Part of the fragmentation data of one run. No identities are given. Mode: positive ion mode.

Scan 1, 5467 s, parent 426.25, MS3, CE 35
Product m/z  intensity
327.2718  74
398.3119  999

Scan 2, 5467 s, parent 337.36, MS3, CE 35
Product m/z  intensity
113.0050  195
149.1546  413
170.8774  462
245.3759  999
263.3660  467
301.5543  172
308.9397  457
319.2337  380

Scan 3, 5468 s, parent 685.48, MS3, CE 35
Product m/z  intensity
226.9161  43
281.1676  41
326.2135  64
327.7078  100
395.2438  272
423.2287  133
439.2467  40
441.2518  999
455.1698  63
459.4233  185
508.1650  305
509.5219  40
525.7863  55
526.4911  75
554.3207  337
572.2475  94
649.3818  160
667.5943  231

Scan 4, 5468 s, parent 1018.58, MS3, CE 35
Product m/z  intensity
465.0354  327
534.4298  303
536.5486  195
550.2058  311
560.1847  427
571.5034  248
578.2484  331
649.8710  196
659.2172  472
667.5349  999
670.8735  216
677.2648  341
745.5328  165
772.4983  233
804.7623  186
808.9333  338
832.4633  222
842.5101  351
847.5789  258
859.1984  454
887.5798  673
905.4784  417
906.1613  351
954.5271  217
962.7590  260
974.7408  173
990.7328  173
1000.6182  276

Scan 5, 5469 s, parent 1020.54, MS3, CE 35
Product m/z  intensity
290.1885  247
449.1800  308
451.2416  188
465.3000  223
544.3097  189
554.2014  234
562.3533  178
580.4736  999
660.1738  232
667.6341  202
679.4753  188
685.3822  332
693.7783  240
694.4152  175
695.5889  284
748.3854  241
762.5624  317
776.4443  260
808.2905  141
861.3007  368
888.2870  175
889.2952  458
907.6954  408
917.4539  241
921.3740  128
1001.5212  220
1002.4215  323
1003.0585  183

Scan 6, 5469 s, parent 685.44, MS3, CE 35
Product m/z  intensity
199.1573  72
281.0676  150
296.2456  68
326.1869  63
328.3646  121
340.1749  84
342.2929  98
395.2336  258
423.2076  442
427.4529  50
441.1890  999
455.1711  244
459.2892  153
508.1157  167
509.6271  147
526.4048  203
536.2858  417
554.3035  460
561.4194  57
572.4421  182
649.1916  105
667.2625  59

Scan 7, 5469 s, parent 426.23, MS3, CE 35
Product m/z  intensity
327.2945  68
398.3175  999

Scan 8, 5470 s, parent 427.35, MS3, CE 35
Product m/z  intensity
327.3376  48
399.2411  999

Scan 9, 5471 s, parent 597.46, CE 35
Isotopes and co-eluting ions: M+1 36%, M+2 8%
Product m/z  intensity
337.2814  171
398.3652  94
412.3265  125
426.2455  999
440.3855  118
579.3187  79

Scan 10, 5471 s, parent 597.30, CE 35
Product m/z  intensity
337.3412  194
398.3386  102
412.3220  107
426.2911  999
440.3094  107
561.3058  43
579.2618  68

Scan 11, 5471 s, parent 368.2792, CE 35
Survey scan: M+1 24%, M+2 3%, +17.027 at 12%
Product m/z  intensity
105.9849  124
245.2945  275
263.2178  336
284.2404  81
322.3566  187
350.3077  999

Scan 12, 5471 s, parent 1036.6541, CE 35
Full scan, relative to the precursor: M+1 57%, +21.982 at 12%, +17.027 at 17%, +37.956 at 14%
Product m/z  intensity
395.1826  86
441.4468  89
449.3704  65
455.2350  55
508.1279  45
554.5632  116
570.1254  89
572.9978  71
580.1510  172
597.9258  104
651.4668  59
667.3717  215
679.3634  237
685.4393  999
686.3942  142
687.5638  294
697.7512  56
776.3671  65
810.6052  103
812.3303  66
861.6427  47
879.4856  150
889.4199  78
907.6432  192
925.6353  168
1002.7346  74
1010.6873  128
1020.6750  941

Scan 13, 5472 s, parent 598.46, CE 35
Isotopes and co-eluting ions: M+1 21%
Product m/z  intensity
338.3727  44
398.2739  77
412.2888  131
426.2369  999
427.2594  224
440.2296  117
580.3430  50

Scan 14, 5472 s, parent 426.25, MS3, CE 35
Product m/z  intensity
327.3504  49
398.3190  999

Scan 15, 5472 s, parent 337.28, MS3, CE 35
Product m/z  intensity
82.2113  90
109.0181  221
119.0076  106
121.0019  145
122.6733  186
126.5690  57
133.0586  168
135.2464  238
137.0100  86
143.1718  62
147.2096  64
149.1319  320
161.1461  471
162.7091  236
167.2894  61
171.1460  98
175.0082  221
199.2083  112
201.0799  195
219.1190  69
245.3612  999
248.7335  48
249.4181  62
255.1501  147
263.3444  341
279.4324  55
301.4591  54
319.3519  211

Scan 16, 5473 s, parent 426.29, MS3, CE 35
Product m/z  intensity
327.2242  68
398.3151  999

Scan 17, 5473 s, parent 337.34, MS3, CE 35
Product m/z  intensity
108.9000  273
115.3235  155
119.0703  272
121.2771  82
137.0588  165
146.9825  320
161.2360  383
163.0060  349
165.2102  100
171.8949  163
173.1641  118
175.1263  71
187.4034  253
189.0969  347
193.4044  88
199.0838  154
201.0779  148
203.1729  148
213.1631  129
219.1780  367
229.1841  135
243.1339  102
244.7899  315
245.3984  124
263.2850  999
277.0517  81
289.6194  178
319.2420  213

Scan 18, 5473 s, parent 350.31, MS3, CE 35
Product m/z  intensity
142.0514  136
149.0551  40
223.9392  54
226.1956  43
245.3575  104
261.3232  104
263.5043  68
266.2665  85
275.3143  54
294.3852  46
304.3719  654
315.3375  63
322.3585  999
332.3254  388

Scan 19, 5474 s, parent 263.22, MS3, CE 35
Product m/z  intensity
123.0475  161
126.8292  62
135.2208  43
136.9000  75
140.9669  48
245.2831  999

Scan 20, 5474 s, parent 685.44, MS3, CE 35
Product m/z  intensity
227.0799  215
245.0841  146
396.4614  201
437.4549  167
441.5131  999
454.8931  261
507.9412  389
526.5620  146
536.3546  78
554.5536  905
572.5150  350
575.4097  83
651.4808  287
667.4587  537

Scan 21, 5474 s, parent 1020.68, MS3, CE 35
Product m/z  intensity
328.3253  232
427.7669  481
430.9062  507
449.0296  995
520.3495  270
568.5532  529
572.4173  347
580.1559  369
633.5850  845
643.6948  424
667.5173  696
680.7938  404
762.2489  232
777.0135  539
792.3954  999
793.7058  431
861.8599  791
935.7321  251
992.7993  304
1002.8909  450

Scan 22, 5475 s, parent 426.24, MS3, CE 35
Product m/z  intensity
398.2870  999

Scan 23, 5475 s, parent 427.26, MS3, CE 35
Product m/z  intensity
328.1651  60
398.4829  405
399.3786  999

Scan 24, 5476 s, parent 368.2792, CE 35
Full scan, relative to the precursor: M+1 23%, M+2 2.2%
Product m/z  intensity
105.9797  100
263.1830  328
284.2137  66
322.3461  162
350.3135  999

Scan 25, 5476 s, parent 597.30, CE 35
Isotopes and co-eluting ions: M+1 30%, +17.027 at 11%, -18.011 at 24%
Product m/z  intensity
337.2745  246
398.3638  89
412.2485  340
426.2274  999
440.3109  181
561.3322  59
579.1499  141

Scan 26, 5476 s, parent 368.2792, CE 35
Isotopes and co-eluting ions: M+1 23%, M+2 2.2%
Product m/z  intensity
106.0204  107
245.1419  142
246.3067  236
263.2170  185
264.1781  219
285.3281  72
322.2717  131
323.3542  239
333.3672  44
351.3658  999

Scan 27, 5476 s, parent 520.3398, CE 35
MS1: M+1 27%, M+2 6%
Product m/z  intensity
184.0018  210
502.4743  784
503.4376  999

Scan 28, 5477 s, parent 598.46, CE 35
Product m/z  intensity
262.0808  45
337.3414  46
338.2728  127
398.3232  49
412.2512  327
413.2756  177
426.2245  999
427.3248  519
440.2327  147
441.2377  99
580.4096  128

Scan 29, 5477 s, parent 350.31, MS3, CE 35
Product m/z  intensity
134.8541  51
136.1483  56
142.1014  159
177.0305  41
182.2769  43
183.7878  49
240.2052  51
245.2877  59
254.3164  100
261.1760  76
263.4609  164
266.3100  84
268.0657  53
274.4360  117
282.2852  60
287.3737  93
294.1415  72
304.3524  679
314.3160  61
315.2176  49
320.3306  62
322.3686  999
332.4257  251

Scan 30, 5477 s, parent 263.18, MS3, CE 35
Product m/z  intensity
132.9898  51
163.2849  51
179.1622  71
189.2214  60
217.3669  47
245.3306  999

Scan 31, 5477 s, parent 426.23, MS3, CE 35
Product m/z  intensity
327.3545  77
398.3373  999

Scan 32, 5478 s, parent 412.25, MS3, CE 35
Product m/z  intensity
313.3235  130
384.3045  999

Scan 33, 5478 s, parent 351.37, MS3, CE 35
Product m/z  intensity
109.9364  65
142.9938  171
161.0812  55
162.0804  121
182.1282  65
185.0575  112
188.2610  48
223.5365  74
238.4229  45
245.2116  136
246.1462  77
252.1661  75
254.2868  74
261.8462  57
262.5621  47
264.3102  101
267.2985  183
269.2033  144
281.3463  82
288.4870  119
293.9238  71
305.3735  736
305.9857  70
308.1516  132
309.3527  46
315.5275  60
323.2950  999
333.3944  230

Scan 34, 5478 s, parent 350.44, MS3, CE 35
Product m/z  intensity
109.9414  60
132.1165  92
142.0701  92
143.2345  49
161.0474  89
170.1301  62
192.1393  62
211.3475  81
222.2836  59
237.9275  65
241.1339  55
245.2708  50
246.3225  209
252.1853  62
264.1219  71
268.0516  250
276.6298  111
286.3151  146
304.0849  127
305.2867  999
322.4500  121

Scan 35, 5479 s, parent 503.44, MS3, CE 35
Product m/z  intensity
443.2800  184
444.3321  999

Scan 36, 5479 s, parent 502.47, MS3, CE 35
Product m/z  intensity
443.3540  999
444.3325  722

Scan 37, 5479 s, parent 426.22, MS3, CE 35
Product m/z  intensity
327.3436  55
398.2795  999

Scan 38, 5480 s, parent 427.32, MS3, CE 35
Product m/z  intensity
328.1555  78
399.3294  999

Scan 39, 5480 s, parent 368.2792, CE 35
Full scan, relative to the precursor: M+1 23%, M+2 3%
Product m/z  intensity
105.9361  106
245.3040  258
263.2693  344
284.2285  41
322.2827  180
350.3143  999

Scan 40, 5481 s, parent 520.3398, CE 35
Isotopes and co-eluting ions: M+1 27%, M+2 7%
Product m/z  intensity
184.1013  143
502.4982  999

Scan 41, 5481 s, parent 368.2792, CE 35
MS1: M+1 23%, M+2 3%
Product m/z  intensity
105.9728  134
245.2509  164
246.2281  234
263.2689  234
264.2039  336
322.2744  109
323.3625  244
350.3050  379
351.3927  999

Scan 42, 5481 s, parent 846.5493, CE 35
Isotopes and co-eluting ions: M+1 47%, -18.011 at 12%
Product m/z  intensity
277.0386  87
321.1729  142
437.3644  166
459.3332  107
509.4365  102
515.7087  160
568.4557  230
586.5090  90
596.8228  237
609.1404  89
637.3881  145
703.8267  116
713.7960  226
727.6740  118
728.6805  124
743.4970  140
747.3171  185
769.2782  104
772.0067  95
775.2093  205
787.2414  155
799.5194  147
800.7366  197
802.6329  107
810.2798  407
811.0383  192
827.7017  533
828.5643  999

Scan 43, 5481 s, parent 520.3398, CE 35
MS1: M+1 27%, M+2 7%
Product m/z  intensity
184.0701  277
502.4265  997
503.4164  999

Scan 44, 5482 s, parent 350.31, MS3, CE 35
Product m/z  intensity
133.1557  44
141.9949  77
152.1557  51
154.1002  40
172.2688  47
194.3520  80
208.3555  66
219.2766  43
245.3087  215
254.0885  59
261.1771  84
263.2077  135
266.3072  120
282.0569  71
304.3160  882
305.8886  71
308.3661  64
322.3726  999
332.2753  372

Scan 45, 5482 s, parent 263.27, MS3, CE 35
Product m/z  intensity
121.0775  130
126.6181  60
146.9118  80
151.3264  46
161.3651  107
165.2317  55
175.0721  83
178.9438  128
191.2110  58
245.2864  999

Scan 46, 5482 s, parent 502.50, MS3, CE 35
Product m/z  intensity
443.3892  999

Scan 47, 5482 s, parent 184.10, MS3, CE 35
Product m/z  intensity
60.1549  56
70.8812  56
85.9963  999
125.0736  266
165.8785  48

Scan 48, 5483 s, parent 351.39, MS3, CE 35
Product m/z  intensity
141.9851  94
161.3407  67
162.2337  41
224.1652  43
242.9478  65
246.1805  259
252.4358  89
253.4193  60
255.0745  41
261.4206  46
263.3810  42
264.3080  166
265.8922  141
267.2891  290
287.4507  54
288.3773  46
304.2903  48
305.3627  783
306.4658  83
309.1865  181
315.4737  54
323.4306  999
333.2924  260

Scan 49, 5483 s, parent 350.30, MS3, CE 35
Product m/z  intensity
153.8964  89
183.6883  112
196.2069  140
209.2665  169
232.7804  323
241.0538  222
245.2310  394
260.2318  214
262.3725  197
263.5478  614
267.3488  238
277.5133  181
282.3723  152
283.3162  117
304.3977  985
305.3688  544
322.2935  999
332.5475  347
333.4254  251

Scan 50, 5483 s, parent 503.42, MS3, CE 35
Product m/z  intensity
443.3384  58
444.2799  999

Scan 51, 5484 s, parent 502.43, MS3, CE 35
Product m/z  intensity
162.9466  45
443.2680  999
444.3468  278

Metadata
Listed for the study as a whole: food metagenome, blank sample
Mass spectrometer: LTQ-FT (Thermo Fisher Scientific)
Sample: organism: food metagenome; food: Natto
Project: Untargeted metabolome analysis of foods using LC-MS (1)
